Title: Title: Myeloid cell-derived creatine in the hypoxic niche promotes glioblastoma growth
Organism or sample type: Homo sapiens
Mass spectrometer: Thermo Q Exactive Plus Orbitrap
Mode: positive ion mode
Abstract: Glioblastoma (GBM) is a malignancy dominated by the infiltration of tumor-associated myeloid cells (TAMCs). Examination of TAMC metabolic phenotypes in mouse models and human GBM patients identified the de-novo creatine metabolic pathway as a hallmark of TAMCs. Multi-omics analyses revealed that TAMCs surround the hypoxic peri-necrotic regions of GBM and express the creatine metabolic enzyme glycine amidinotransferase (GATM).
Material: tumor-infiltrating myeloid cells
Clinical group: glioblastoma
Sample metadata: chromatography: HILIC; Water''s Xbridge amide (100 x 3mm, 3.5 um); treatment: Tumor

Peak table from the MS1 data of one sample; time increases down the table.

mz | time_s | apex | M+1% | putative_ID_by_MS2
200.0682 | 586 | 6.9e6 | 7 |
430.8708 | 586 | 3.8e6 | 10 |
81.0447 | 586 | 3.1e6 | - |
138.9193 | 586 | 2.7e6 | - |
290.8834 | 586 | 2.5e6 | 5 |
112.8956 | 586 | 2.1e6 | - |
334.8734 | 586 | 1.8e6 | 5 |
298.0450 | 586 | 1.5e6 | 12 |
528.8481 | 586 | 1.5e6 | 12 |
372.8289 | 586 | 1.4e6 | - |
196.9612 | 586 | 1.4e6 | 5 |
162.1123 | 586 | 1.0e6 | 9 | C7H16NO3+
123.0552 | 586 | 9.1e5 | - | C6H7N2O+
414.8968 | 586 | 7.7e5 | - |
432.8500 | 586 | 7.7e5 | - |
238.9133 | 586 | 7.2e5 | - |
530.8266 | 586 | 6.8e5 | - |
120.0654 | 586 | 5.6e5 | - | C4H10NO3+
122.9244 | 586 | 5.2e5 | - |
626.8238 | 586 | 5.2e5 | - |
628.8008 | 586 | 5.0e5 | - |
414.2148 | 586 | 4.9e5 | - |
336.8895 | 586 | 4.7e5 | - |
79.9896 | 588 | 5.3e7 | 2 |
116.0705 | 588 | 2.7e6 | - | C5H10NO2+
278.9516 | 588 | 1.3e6 | - |
136.9347 | 588 | 9.9e5 | - |
274.8523 | 588 | 7.1e5 | - |
122.0811 | 588 | 6.9e5 | - |
121.0162 | 588 | 5.9e5 | - |
96.9277 | 590 | 9.8e5 | - |
83.0603 | 594 | 9.5e6 | - |
162.8993 | 594 | 5.4e5 | - |
218.9431 | 596 | 5.7e6 | 4 |
160.9012 | 596 | 4.1e6 | - |
81.0447 | 596 | 3.3e6 | - |
104.9918 | 596 | 3.1e6 | - |
146.1651 | 596 | 1.6e6 | - |
78.9556 | 596 | 1.5e6 | - |
122.9454 | 596 | 9.7e5 | - |
120.9662 | 598 | 1.1e7 | - |
144.9274 | 598 | 5.3e6 | - |
90.0549 | 598 | 2.7e6 | - |
300.9461 | 598 | 2.4e6 | - |
161.9927 | 598 | 9.9e5 | - |
382.9490 | 598 | 9.2e5 | - |
122.9643 | 598 | 7.9e5 | - |
74.0600 | 598 | 6.4e5 | - |
202.9692 | 600 | 1.5e7 | 4 |
284.9722 | 600 | 1.2e7 | 6 |
242.9617 | 600 | 1.7e6 | - |
308.9333 | 600 | 1.4e6 | - |
206.0273 | 600 | 7.4e5 | - |
390.9362 | 600 | 7.0e5 | - |
286.9515 | 600 | 5.7e5 | - |
222.0049 | 600 | 4.9e5 | - |
366.9751 | 602 | 5.4e6 | 13 |
448.9783 | 602 | 2.7e6 | 12 |
247.0039 | 602 | 1.1e6 | - |
530.9818 | 603 | 1.5e6 | - |
612.9829 | 603 | 9.3e5 | - |
120.0032 | 603 | 9.2e5 | - |
411.0098 | 603 | 8.2e5 | - |
365.1046 | 603 | 7.5e5 | - |
329.0068 | 605 | 1.4e6 | - |
284.0093 | 605 | 1.0e6 | - |
246.9511 | 605 | 8.0e5 | - |
64.0139 | 605 | 7.0e5 | - |
493.0131 | 605 | 5.5e5 | - |
80.9478 | 607 | 7.3e5 | - |
104.9865 | 607 | 6.1e5 | - |
146.0246 | 607 | 4.9e5 | - |
490.9629 | 609 | 8.1e5 | - |
105.0463 | 611 | 6.2e5 | - |
104.9923 | 613 | 1.6e8 | - |
147.0221 | 613 | 4.6e6 | - |
172.9798 | 613 | 1.3e6 | - |
146.0127 | 613 | 6.4e5 | - |
568.9929 | 613 | 5.9e5 | - |
575.9758 | 613 | 5.0e5 | - |
64.0159 | 614 | 1.2e8 | - |
187.0452 | 614 | 2.7e6 | - |
134.0188 | 614 | 8.3e5 | - |
105.0423 | 616 | 8.5e7 | - |
244.9540 | 616 | 2.1e6 | - |
228.0218 | 618 | 2.2e7 | - |
148.0230 | 618 | 6.5e5 | - |
186.9921 | 620 | 6.7e6 | - |
326.9570 | 620 | 1.3e6 | - |
162.9509 | 620 | 9.8e5 | - |
105.0385 | 620 | 6.4e5 | - |
186.9864 | 621 | 3.2e6 | - |
186.9839 | 621 | 1.2e6 | - |
609.9930 | 621 | 7.8e5 | - |
726.9342 | 621 | 6.4e5 | - |
662.4738 | 621 | 5.3e5 | - |
393.2862 | 621 | 5.0e5 | - |
104.9923 | 623 | 1.6e8 | 2 |
146.0188 | 623 | 8.7e7 | - |
165.0133 | 623 | 4.4e6 | - |
254.9829 | 623 | 2.7e6 | - |
135.0028 | 623 | 9.8e5 | - |
280.0923 | 623 | 9.0e5 | - |
64.0182 | 623 | 7.9e5 | - |
271.9813 | 623 | 6.4e5 | - |
714.9537 | 623 | 5.5e5 | - |
132.0031 | 623 | 5.4e5 | - |
105.0458 | 625 | 7.2e5 | - |
186.9885 | 626 | 2.8e6 | - |
269.0129 | 626 | 2.0e6 | - |
104.9959 | 626 | 1.2e6 | - |
392.0278 | 626 | 1.1e6 | - |
350.9837 | 626 | 1.0e6 | - |
310.0250 | 626 | 7.4e5 | - |
843.5184 | 626 | 7.1e5 | - |
456.0395 | 626 | 5.1e5 | - |
187.0041 | 628 | 2.2e6 | - |
268.9749 | 628 | 6.8e5 | - |
144.9848 | 628 | 6.0e5 | - |
186.9953 | 630 | 3.8e8 | 5 |
517.0120 | 630 | 2.7e6 | - |
539.9724 | 630 | 1.3e6 | - |
104.9885 | 630 | 1.3e6 | - |
104.9971 | 630 | 9.6e5 | - |
721.0158 | 630 | 6.7e5 | - |
621.4726 | 630 | 6.1e5 | - |
84.5563 | 630 | 5.8e5 | - |
87.7490 | 630 | 5.7e5 | - |
376.9668 | 630 | 5.0e5 | - |
292.9595 | 632 | 2.4e7 | 7 |
226.9878 | 632 | 2.2e7 | - |
268.9927 | 632 | 4.9e6 | - |
649.9919 | 632 | 4.3e6 | - |
105.9956 | 632 | 4.1e6 | - |
435.0086 | 632 | 3.2e6 | - |
772.9957 | 632 | 2.2e6 | - |
269.0131 | 632 | 2.1e6 | - |
229.0252 | 632 | 1.7e6 | - |
336.9856 | 632 | 1.4e6 | - |
351.0238 | 632 | 1.0e6 | - |
825.9777 | 632 | 1.0e6 | - |
500.9918 | 632 | 8.3e5 | - |
410.9572 | 632 | 6.9e5 | - |
755.9547 | 632 | 6.4e5 | - |
332.9519 | 632 | 6.1e5 | - |
393.2858 | 632 | 5.4e5 | - |
169.9799 | 632 | 4.9e5 | - |
268.9985 | 634 | 3.6e8 | 6 |
351.0012 | 634 | 1.8e8 | 9 |
105.0423 | 634 | 1.0e8 | - |
374.9624 | 634 | 1.3e7 | - |
516.9868 | 634 | 7.8e6 | - |
702.9736 | 634 | 7.6e6 | - |
456.9656 | 634 | 5.2e6 | - |
608.9910 | 634 | 4.9e6 | - |
65.0193 | 634 | 4.0e6 | - |
638.5128 | 634 | 7.8e5 | - |
572.9656 | 634 | 7.0e5 | - |
539.4703 | 634 | 5.5e5 | - |
434.9838 | 636 | 3.4e6 | - |
599.0153 | 636 | 2.0e6 | - |
680.9904 | 636 | 1.5e6 | - |
268.9790 | 636 | 1.1e6 | - |
299.0089 | 636 | 5.1e5 | - |
568.4911 | 637 | 2.1e6 | - |
62.9819 | 637 | 1.9e6 | - |
855.4990 | 637 | 7.9e5 | - |
600.9691 | 637 | 7.4e5 | - |
703.4752 | 637 | 6.5e5 | - |
408.9597 | 639 | 1.1e6 | - |
497.9671 | 639 | 1.1e6 | - |
704.9520 | 639 | 1.0e6 | - |
540.9482 | 639 | 9.6e5 | - |
568.9775 | 639 | 8.4e5 | - |
65.0129 | 639 | 7.5e5 | - |
146.0128 | 639 | 6.8e5 | - |
352.9806 | 639 | 5.8e5 | - |
673.9523 | 639 | 5.6e5 | - |
540.9726 | 639 | 5.5e5 | - |
704.9789 | 639 | 5.2e5 | - |
206.0399 | 641 | 1.5e6 | - |
352.0548 | 641 | 1.1e6 | - |
308.0907 | 641 | 8.5e5 | - |
456.0398 | 641 | 7.7e5 | - |
90.9766 | 641 | 6.0e5 | - |
868.9560 | 641 | 5.8e5 | - |
714.9542 | 641 | 4.7e5 | - |
64.0159 | 643 | 1.6e8 | - |
105.0423 | 643 | 1.1e8 | - |
609.4916 | 643 | 1.7e6 | - |
374.0368 | 643 | 1.5e6 | - |
296.0090 | 643 | 1.2e6 | - |
330.0730 | 643 | 1.2e6 | - |
106.0393 | 643 | 9.9e5 | - |
808.9365 | 643 | 9.0e5 | - |
584.9834 | 643 | 5.8e5 | - |
598.9894 | 645 | 2.5e6 | - |
214.0061 | 645 | 1.3e6 | - |
732.4960 | 645 | 1.2e6 | - |
192.0243 | 645 | 1.1e6 | - |
